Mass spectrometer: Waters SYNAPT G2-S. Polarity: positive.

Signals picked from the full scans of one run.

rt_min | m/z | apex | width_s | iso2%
0.38 | 193.9498 | 3.8e2 | 23 | -
0.43 | 218.8681 | 6.0e2 | 15 | -
0.51 | 413.2674 | 1.0e3 | 23 | -
0.51 | 260.8853 | 2.0e2 | 20 | -
0.57 | 282.2218 | 2.5e2 | 23 | -
0.57 | 177.9222 | 2.2e2 | 23 | -
0.77 | 191.0402 | 1.8e3 | 12 | -
0.91 | 651.1081 | 2.1e3 | 12 | -
0.91 | 204.1345 | 1.9e3 | 24 | -
0.91 | 135.0300 | 1.8e3 | 20 | -
0.99 | 181.0094 | 1.8e3 | 15 | -
0.99 | 131.9300 | 1.5e3 | 15 | -
0.99 | 195.0010 | 1.3e3 | 25 | -
0.99 | 163.9686 | 1.2e3 | 29 | -
0.99 | 211.0692 | 8.4e2 | 15 | -
0.99 | 198.9734 | 7.6e2 | 24 | -
0.99 | 379.1195 | 7.3e2 | 15 | -
0.99 | 216.9826 | 4.7e2 | 20 | -
0.99 | 169.9658 | 3.9e2 | 57 | -
1.05 | 215.9712 | 2.2e3 | 24 | -
1.05 | 174.9914 | 2.0e3 | 17 | -
1.05 | 261.1450 | 2.0e3 | 17 | -
1.05 | 154.0247 | 1.8e3 | 20 | -
1.05 | 295.0653 | 1.7e3 | 17 | -
1.05 | 100.9910 | 1.4e3 | 15 | -
1.05 | 249.9782 | 1.4e3 | 17 | -
1.05 | 154.9663 | 1.4e3 | 48 | -
1.05 | 201.0068 | 1.3e3 | 12 | -
1.05 | 113.9399 | 1.3e3 | 40 | -
1.05 | 538.1235 | 1.2e3 | 20 | -
1.05 | 269.5665 | 1.1e3 | 28 | -
1.05 | 233.0589 | 1.1e3 | 17 | -
1.05 | 231.0430 | 1.0e3 | 33 | -
1.05 | 235.0169 | 9.3e2 | 45 | -
1.05 | 173.9602 | 8.9e2 | 20 | -
1.05 | 143.9508 | 8.3e2 | 24 | -
1.05 | 121.0653 | 6.3e2 | 20 | -
1.05 | 155.9731 | 6.0e2 | 35 | -
1.05 | 499.1127 | 4.4e2 | 20 | -
1.05 | 140.9875 | 4.4e2 | 60 | -
1.05 | 168.9807 | 4.2e2 | 20 | -
1.10 | 215.1025 | 2.2e3 | 20 | -
1.10 | 359.2022 | 1.8e3 | 24 | -
1.10 | 666.0667 | 1.6e3 | 25 | -
1.10 | 190.9874 | 1.3e3 | 15 | -
1.10 | 409.0830 | 1.3e3 | 20 | -
1.10 | 300.0028 | 1.3e3 | 28 | -
1.10 | 326.0556 | 1.1e3 | 15 | -
1.10 | 236.9924 | 1.0e3 | 28 | -
1.10 | 344.0303 | 1.0e3 | 28 | -
1.10 | 357.0706 | 8.9e2 | 15 | -
1.10 | 243.0432 | 7.9e2 | 25 | -
1.10 | 257.0756 | 6.2e2 | 37 | -
1.10 | 250.1527 | 6.1e2 | 20 | -
1.10 | 153.9117 | 5.0e2 | 20 | -
1.10 | 127.9557 | 3.7e2 | 48 | -
1.18 | 329.0274 | 2.2e3 | 20 | -
1.18 | 358.0088 | 1.9e3 | 17 | -
1.18 | 289.0398 | 1.5e3 | 25 | -
1.18 | 239.9822 | 1.4e3 | 17 | -
1.18 | 283.0212 | 1.2e3 | 17 | -
1.18 | 241.0129 | 1.0e3 | 15 | -
1.18 | 297.9872 | 1.0e3 | 17 | -
1.18 | 245.0613 | 9.6e2 | 20 | -
1.18 | 251.9826 | 9.2e2 | 13 | -
1.18 | 126.9480 | 9.0e2 | 32 | -
1.18 | 167.9741 | 7.4e2 | 57 | -
1.18 | 197.0035 | 7.0e2 | 15 | -
1.18 | 211.9432 | 6.6e2 | 44 | -
1.18 | 343.0434 | 4.9e2 | 20 | -
1.18 | 155.0298 | 4.2e2 | 20 | -
1.18 | 179.0642 | 3.8e2 | 52 | -
1.24 | 238.0932 | 1.4e3 | 28 | -
1.24 | 193.9301 | 6.2e2 | 24 | -
1.24 | 123.2962 | 3.8e2 | 17 | -
1.32 | 156.9800 | 1.6e3 | 12 | -
1.32 | 291.1048 | 7.5e2 | 17 | -
1.32 | 414.2659 | 5.7e2 | 32 | -
1.32 | 172.9765 | 4.7e2 | 25 | -
1.32 | 182.0130 | 2.6e2 | 28 | -
1.38 | 203.0222 | 1.3e3 | 12 | -
1.38 | 149.0197 | 1.3e3 | 32 | -
1.38 | 131.9505 | 1.1e3 | 20 | -
1.38 | 124.9907 | 9.8e2 | 17 | -
1.38 | 235.9434 | 9.1e2 | 20 | -
1.38 | 253.9531 | 8.4e2 | 20 | -
1.38 | 158.9961 | 4.5e2 | 37 | -
1.38 | 114.9479 | 4.2e2 | 37 | -
1.38 | 326.0506 | 3.8e2 | 32 | -
1.38 | 192.9315 | 2.8e2 | 25 | -
1.38 | 381.0722 | 2.2e2 | 24 | -
1.46 | 455.0878 | 1.8e3 | 20 | -
1.46 | 229.1407 | 1.0e3 | 20 | -
1.46 | 143.0012 | 8.6e2 | 41 | -
1.46 | 189.0069 | 7.4e2 | 53 | -
1.52 | 237.1163 | 2.2e3 | 20 | -
1.52 | 368.0037 | 2.1e3 | 12 | -
1.52 | 353.0386 | 2.0e3 | 17 | -
1.52 | 382.0190 | 2.0e3 | 17 | -
1.52 | 411.0811 | 1.9e3 | 25 | -
1.52 | 236.9703 | 1.8e3 | 20 | -
1.52 | 306.0802 | 1.6e3 | 24 | -
1.52 | 275.9937 | 1.5e3 | 25 | -
1.52 | 221.9829 | 1.4e3 | 12 | -
1.52 | 193.0027 | 1.2e3 | 17 | -
1.52 | 231.9907 | 1.0e3 | 20 | -
1.52 | 122.0235 | 9.1e2 | 25 | -
1.52 | 190.9644 | 8.9e2 | 12 | -
1.52 | 203.9706 | 6.9e2 | 48 | -
1.52 | 651.0981 | 6.0e2 | 24 | -
1.52 | 502.0619 | 5.3e2 | 25 | -
1.52 | 247.9977 | 4.8e2 | 17 | -
1.52 | 200.0404 | 3.7e2 | 28 | -
1.52 | 116.9742 | 3.5e2 | 25 | -
1.58 | 303.0872 | 1.9e3 | 15 | -
1.58 | 431.1391 | 1.8e3 | 15 | -
1.58 | 399.9745 | 7.6e2 | 15 | -
1.58 | 417.9862 | 5.6e2 | 17 | -
1.58 | 191.9323 | 4.2e2 | 32 | -
1.58 | 133.0497 | 3.8e2 | 20 | -
1.58 | 101.9651 | 3.1e2 | 40 | -
1.58 | 159.9569 | 2.9e2 | 28 | -
1.66 | 453.1212 | 2.1e3 | 17 | -
1.66 | 185.9269 | 3.6e2 | 37 | -
1.66 | 274.9189 | 3.3e2 | 23 | -
1.66 | 103.9555 | 2.9e2 | 23 | -
1.71 | 141.9586 | 1.8e3 | 317 | -
1.71 | 181.9325 | 1.7e3 | 40 | -
1.71 | 484.1095 | 7.2e2 | 24 | -
1.71 | 173.9301 | 5.1e2 | 37 | -
1.71 | 220.1121 | 2.4e2 | 37 | -
1.79 | 159.0915 | 2.2e3 | 33 | -
1.79 | 194.1173 | 1.3e3 | 25 | -
1.79 | 249.0612 | 7.1e2 | 40 | -
1.79 | 188.9380 | 5.4e2 | 62 | -
1.79 | 209.9398 | 5.3e2 | 35 | -
1.79 | 152.9871 | 4.9e2 | 23 | -
1.79 | 213.9233 | 4.1e2 | 37 | -
1.79 | 100.9325 | 3.9e2 | 37 | -
1.79 | 177.9013 | 3.6e2 | 16 | -
1.79 | 217.8590 | 3.0e2 | 23 | -
1.85 | 588.1070 | 1.5e3 | 17 | -
1.85 | 250.9538 | 4.4e2 | 53 | -
1.85 | 101.9399 | 3.9e2 | 52 | -
1.85 | 275.0699 | 3.8e2 | 40 | -
1.85 | 247.8907 | 3.5e2 | 20 | -
1.93 | 114.9641 | 3.1e2 | 40 | -
1.99 | 215.1390 | 6.2e2 | 41 | -
2.05 | 136.9308 | 2.1e3 | 24 | -
2.05 | 421.2165 | 1.4e3 | 24 | -
2.05 | 326.2054 | 1.4e3 | 16 | -
2.05 | 213.1229 | 9.3e2 | 54 | -
2.05 | 211.1440 | 7.9e2 | 25 | -
2.05 | 152.0701 | 5.5e2 | 20 | -
2.13 | 303.1398 | 1.8e3 | 36 | -
2.13 | 405.2235 | 8.8e2 | 22 | -
2.13 | 361.2006 | 7.6e2 | 25 | -
2.19 | 383.2265 | 1.9e3 | 13 | -
2.19 | 363.2147 | 1.6e3 | 20 | -
2.19 | 514.2807 | 1.5e3 | 17 | -
2.19 | 359.1308 | 1.5e3 | 13 | -
2.19 | 147.0766 | 1.3e3 | 37 | -
2.19 | 259.1147 | 1.3e3 | 32 | -
2.19 | 250.1528 | 1.1e3 | 32 | -
2.19 | 143.0938 | 9.7e2 | 17 | -
2.19 | 155.0813 | 9.1e2 | 24 | -
2.19 | 570.2736 | 4.3e2 | 41 | -
2.27 | 345.2045 | 7.8e2 | 37 | -
2.33 | 453.2287 | 2.3e3 | 20 | -
2.33 | 204.0601 | 1.2e3 | 20 | -
2.33 | 482.2995 | 7.4e2 | 24 | -
2.33 | 182.0788 | 7.0e2 | 29 | -
2.33 | 229.1037 | 5.1e2 | 20 | -
2.33 | 179.9888 | 4.2e2 | 77 | -
2.41 | 213.1089 | 1.1e3 | 12 | -
2.41 | 223.0947 | 1.1e3 | 20 | -
2.41 | 125.9860 | 7.3e2 | 66 | -
2.47 | 234.1482 | 1.5e3 | 20 | -
2.47 | 171.0991 | 1.4e3 | 24 | -
2.47 | 541.2813 | 1.1e3 | 17 | -
2.47 | 672.3554 | 4.8e2 | 32 | -
2.53 | 251.1242 | 9.9e2 | 15 | -
2.53 | 165.0476 | 8.0e2 | 33 | -
2.53 | 177.1269 | 3.2e2 | 49 | -
2.61 | 110.9756 | 5.5e2 | 37 | -
2.61 | 265.1620 | 5.3e2 | 21 | -
2.61 | 308.0885 | 4.6e2 | 29 | -
2.61 | 361.2718 | 3.8e2 | 44 | -
2.61 | 109.1012 | 2.9e2 | 28 | -
2.61 | 192.9395 | 2.9e2 | 53 | -
2.61 | 171.1149 | 2.6e2 | 20 | -
2.67 | 585.3040 | 9.5e2 | 29 | -
2.67 | 197.9100 | 7.1e2 | 40 | -
2.67 | 217.8590 | 4.7e2 | 28 | -
2.67 | 247.8887 | 4.6e2 | 48 | -
2.67 | 206.9483 | 3.1e2 | 137 | -
2.75 | 342.2370 | 9.4e2 | 17 | -
2.75 | 150.9141 | 8.2e2 | 130 | -
2.75 | 379.2105 | 7.1e2 | 45 | -
2.75 | 546.2767 | 4.6e2 | 40 | -
2.75 | 166.9583 | 4.4e2 | 186 | -
2.75 | 262.8571 | 4.4e2 | 73 | -
2.75 | 181.9873 | 2.3e2 | 42 | -
2.81 | 570.2817 | 5.3e2 | 90 | -
2.81 | 214.9185 | 4.2e2 | 33 | -
2.81 | 311.1997 | 3.7e2 | 20 | -
2.81 | 242.8878 | 3.5e2 | 37 | -
2.89 | 435.2182 | 2.0e3 | 20 | -
2.89 | 291.8602 | 4.0e2 | 28 | -
2.89 | 712.4083 | 3.6e2 | 28 | -
2.89 | 530.3012 | 3.1e2 | 20 | -
2.94 | 303.1767 | 1.1e3 | 12 | -
2.94 | 481.2536 | 4.7e2 | 15 | -
2.94 | 261.1284 | 3.1e2 | 53 | -
3.00 | 251.9004 | 4.8e2 | 90 | -
3.08 | 348.1742 | 1.1e3 | 20 | -
3.08 | 207.0989 | 9.1e2 | 20 | -
3.08 | 123.1169 | 6.8e2 | 25 | -
3.08 | 673.3577 | 4.0e2 | 20 | -
3.08 | 144.9825 | 2.7e2 | 89 | -
3.08 | 210.9381 | 2.4e2 | 33 | -
3.14 | 523.2683 | 2.2e3 | 35 | -
3.14 | 158.1175 | 1.4e3 | 25 | -
3.14 | 427.2604 | 9.5e2 | 21 | -
3.14 | 308.0882 | 9.0e2 | 20 | -
3.14 | 101.9631 | 4.8e2 | 32 | -
3.14 | 288.9203 | 4.7e2 | 28 | -
3.14 | 806.5679 | 2.4e2 | 45 | -
3.22 | 437.2333 | 1.7e3 | 20 | -
3.22 | 230.0946 | 3.3e2 | 40 | -
3.28 | 193.1314 | 8.3e2 | 40 | -
3.28 | 165.9219 | 3.2e2 | 156 | -
3.28 | 307.5829 | 2.6e2 | 68 | -
3.28 | 195.1187 | 1.9e2 | 48 | -
3.36 | 370.1882 | 8.9e2 | 33 | -
3.36 | 392.2000 | 6.2e2 | 43 | -
3.36 | 119.0877 | 2.9e2 | 90 | -
3.36 | 280.0950 | 2.9e2 | 20 | -
3.36 | 130.0076 | 2.8e2 | 60 | -
3.36 | 296.9029 | 2.2e2 | 45 | -
3.42 | 271.1514 | 1.1e3 | 17 | -
3.42 | 213.8897 | 4.6e2 | 17 | -
3.42 | 124.0586 | 4.0e2 | 120 | -
3.42 | 143.9592 | 3.7e2 | 89 | -
3.42 | 237.9420 | 3.4e2 | 24 | -
3.42 | 292.8591 | 2.5e2 | 32 | -
3.47 | 188.1025 | 1.2e3 | 24 | -
3.47 | 503.3015 | 9.2e2 | 56 | -
3.47 | 116.9742 | 5.1e2 | 60 | -
3.47 | 438.2378 | 4.6e2 | 37 | -
3.47 | 179.9904 | 4.5e2 | 88 | -
3.47 | 210.1127 | 3.6e2 | 41 | -
3.47 | 185.8844 | 3.1e2 | 28 | -
3.47 | 234.9421 | 2.5e2 | 72 | -
3.47 | 407.8217 | 2.3e2 | 65 | -
3.55 | 110.9756 | 9.9e2 | 17 | -
3.55 | 381.0810 | 5.5e2 | 41 | -
3.55 | 115.9783 | 4.4e2 | 48 | -
3.55 | 546.2801 | 2.4e2 | 20 | -
3.55 | 141.0729 | 1.9e2 | 28 | -
3.61 | 197.9127 | 7.8e2 | 40 | -
3.61 | 217.8596 | 5.2e2 | 156 | -
3.61 | 780.3880 | 3.8e2 | 28 | -
3.61 | 177.1269 | 3.6e2 | 21 | -
3.61 | 253.1424 | 3.1e2 | 37 | -
3.61 | 149.0232 | 2.3e2 | 48 | -
3.69 | 191.9331 | 9.8e2 | 21 | -
3.69 | 243.1187 | 9.6e2 | 20 | -
3.69 | 266.9142 | 7.3e2 | 149 | -
3.69 | 391.2289 | 6.5e2 | 21 | -
3.69 | 218.8659 | 2.8e2 | 101 | -
3.69 | 230.8914 | 2.4e2 | 40 | -
3.75 | 317.1555 | 7.2e2 | 15 | -
3.75 | 135.9922 | 6.9e2 | 218 | -
3.75 | 192.9212 | 5.6e2 | 20 | -
3.75 | 221.1371 | 4.8e2 | 25 | -
3.75 | 308.8653 | 3.0e2 | 60 | -
3.75 | 301.1408 | 2.1e2 | 40 | -
3.83 | 144.0767 | 1.8e3 | 48 | -
3.83 | 270.9035 | 7.0e2 | 20 | -
3.83 | 247.8917 | 5.1e2 | 98 | -
3.83 | 177.9010 | 4.6e2 | 161 | -
3.83 | 187.1277 | 4.0e2 | 32 | -
3.83 | 308.0906 | 3.1e2 | 32 | -
3.83 | 178.9081 | 2.8e2 | 68 | -
3.89 | 611.3207 | 1.7e3 | 15 | -
3.89 | 391.7425 | 4.8e2 | 48 | -
3.89 | 112.9670 | 4.6e2 | 218 | -
3.89 | 365.1000 | 3.9e2 | 16 | -
3.89 | 777.9271 | 3.1e2 | 40 | -
3.89 | 144.9929 | 2.9e2 | 48 | -
3.95 | 126.9715 | 2.2e3 | 272 | -
3.95 | 369.1785 | 1.5e3 | 12 | -
3.95 | 223.9067 | 9.8e2 | 141 | -
3.95 | 414.2131 | 7.6e2 | 40 | -
3.95 | 140.9905 | 4.4e2 | 61 | -
3.95 | 303.8859 | 2.3e2 | 32 | -
3.95 | 201.8647 | 2.0e2 | 25 | -
4.02 | 219.9295 | 4.9e2 | 128 | -
4.02 | 159.9560 | 4.8e2 | 61 | -
4.02 | 357.8427 | 4.0e2 | 68 | -
4.02 | 186.1088 | 2.7e2 | 32 | -
4.02 | 273.8913 | 2.2e2 | 53 | -
4.08 | 114.9711 | 1.5e3 | 243 | -
4.08 | 269.9105 | 1.5e3 | 238 | -
4.08 | 184.8850 | 1.3e3 | 231 | -
4.08 | 213.8872 | 5.2e2 | 56 | -
4.08 | 285.8786 | 3.4e2 | 33 | -
4.08 | 243.8832 | 3.2e2 | 93 | -
4.08 | 125.9717 | 3.2e2 | 81 | -
4.08 | 282.2249 | 1.7e2 | 20 | -
4.16 | 282.2205 | 4.3e2 | 130 | -
4.16 | 100.9319 | 2.4e2 | 36 | -
4.16 | 317.8545 | 2.1e2 | 45 | -
4.22 | 133.0860 | 1.9e3 | 41 | -
4.22 | 210.1151 | 1.6e3 | 60 | -
4.22 | 339.1706 | 8.0e2 | 23 | -
4.22 | 287.9180 | 4.7e2 | 144 | -
4.22 | 197.9077 | 3.4e2 | 20 | -
4.22 | 124.0861 | 3.2e2 | 76 | -
4.22 | 104.1071 | 2.5e2 | 56 | -
4.22 | 158.1173 | 1.9e2 | 28 | -
4.30 | 755.1144 | 1.3e3 | 20 | -
4.30 | 755.3676 | 1.3e3 | 20 | -
4.30 | 191.9315 | 8.7e2 | 97 | -
4.30 | 222.9590 | 7.4e2 | 81 | -
4.30 | 128.9712 | 3.9e2 | 156 | -
4.30 | 152.9220 | 3.5e2 | 141 | -
4.30 | 194.9286 | 2.6e2 | 36 | -
4.30 | 478.1086 | 1.8e2 | 23 | -
4.36 | 391.1922 | 2.3e3 | 16 | -
4.36 | 150.9143 | 7.8e2 | 156 | -
4.36 | 241.8836 | 6.0e2 | 153 | -
4.36 | 214.9170 | 5.8e2 | 113 | -
4.36 | 225.9105 | 4.8e2 | 52 | -
4.36 | 285.8828 | 3.7e2 | 28 | -
4.36 | 169.9323 | 3.2e2 | 124 | -
4.36 | 248.9038 | 2.8e2 | 16 | -
4.36 | 128.9862 | 2.7e2 | 56 | -
4.36 | 210.9291 | 2.6e2 | 65 | -
4.36 | 231.9590 | 2.6e2 | 28 | -
4.41 | 103.9557 | 4.9e2 | 218 | -
4.41 | 436.2257 | 3.5e2 | 20 | -
4.41 | 372.1967 | 3.0e2 | 23 | -
4.41 | 126.9601 | 2.8e2 | 61 | -
4.41 | 292.8535 | 2.6e2 | 36 | -
4.41 | 149.9529 | 2.5e2 | 73 | -
4.41 | 139.9639 | 2.4e2 | 40 | -
4.41 | 212.8810 | 2.2e2 | 84 | -
4.41 | 295.8704 | 1.8e2 | 53 | -
4.49 | 257.1360 | 1.5e3 | 20 | -
4.49 | 414.2676 | 7.4e2 | 80 | -
4.49 | 247.8925 | 6.8e2 | 52 | -
4.49 | 755.8639 | 5.2e2 | 28 | -
4.49 | 193.9476 | 4.1e2 | 84 | -
4.49 | 210.9385 | 3.0e2 | 53 | -
4.49 | 288.8629 | 2.9e2 | 161 | -
4.49 | 416.2273 | 2.7e2 | 25 | -
4.49 | 142.9850 | 2.1e2 | 48 | -
4.55 | 196.8860 | 4.9e2 | 186 | -
4.55 | 133.9119 | 4.8e2 | 169 | -
4.55 | 331.8838 | 4.0e2 | 88 | -
4.55 | 141.0717 | 2.5e2 | 28 | -
4.55 | 355.0748 | 2.4e2 | 53 | -
4.55 | 193.9370 | 2.4e2 | 32 | -
4.55 | 329.8458 | 2.3e2 | 43 | -
4.55 | 124.9762 | 2.0e2 | 25 | -
4.55 | 216.9417 | 2.0e2 | 20 | -
4.63 | 209.9277 | 1.7e3 | 235 | -
4.63 | 655.3467 | 1.6e3 | 21 | -
4.63 | 307.8604 | 7.0e2 | 116 | -
4.63 | 301.0744 | 6.9e2 | 45 | -
4.63 | 101.9398 | 5.8e2 | 231 | -
4.63 | 235.0902 | 5.7e2 | 16 | -
4.63 | 185.9267 | 3.9e2 | 48 | -
4.63 | 181.9860 | 3.3e2 | 93 | -
4.63 | 192.9200 | 2.9e2 | 69 | -
4.63 | 127.9729 | 2.9e2 | 20 | -
4.63 | 328.8751 | 2.6e2 | 60 | -
4.63 | 168.9260 | 2.5e2 | 68 | -
4.63 | 311.9337 | 2.1e2 | 23 | -
4.63 | 165.9880 | 1.7e2 | 33 | -
4.63 | 270.8863 | 1.6e2 | 20 | -
4.69 | 262.8567 | 4.9e2 | 93 | -
4.69 | 174.1275 | 3.9e2 | 153 | -
4.69 | 110.9610 | 2.9e2 | 96 | -
4.69 | 154.9666 | 2.7e2 | 71 | -
4.77 | 158.9612 | 2.0e3 | 271 | -
4.77 | 270.9084 | 7.7e2 | 36 | -
4.77 | 124.9558 | 7.2e2 | 161 | -
4.77 | 197.9087 | 5.2e2 | 89 | -
4.77 | 138.9846 | 4.0e2 | 32 | -
4.77 | 219.8968 | 3.6e2 | 109 | -
4.77 | 119.0896 | 3.2e2 | 20 | -
4.77 | 230.8905 | 2.9e2 | 40 | -
4.77 | 700.3813 | 2.8e2 | 15 | -
4.77 | 100.5099 | 2.6e2 | 76 | -
4.77 | 239.9571 | 2.5e2 | 40 | -
4.77 | 131.9725 | 2.0e2 | 28 | -
4.77 | 153.9180 | 1.9e2 | 56 | -
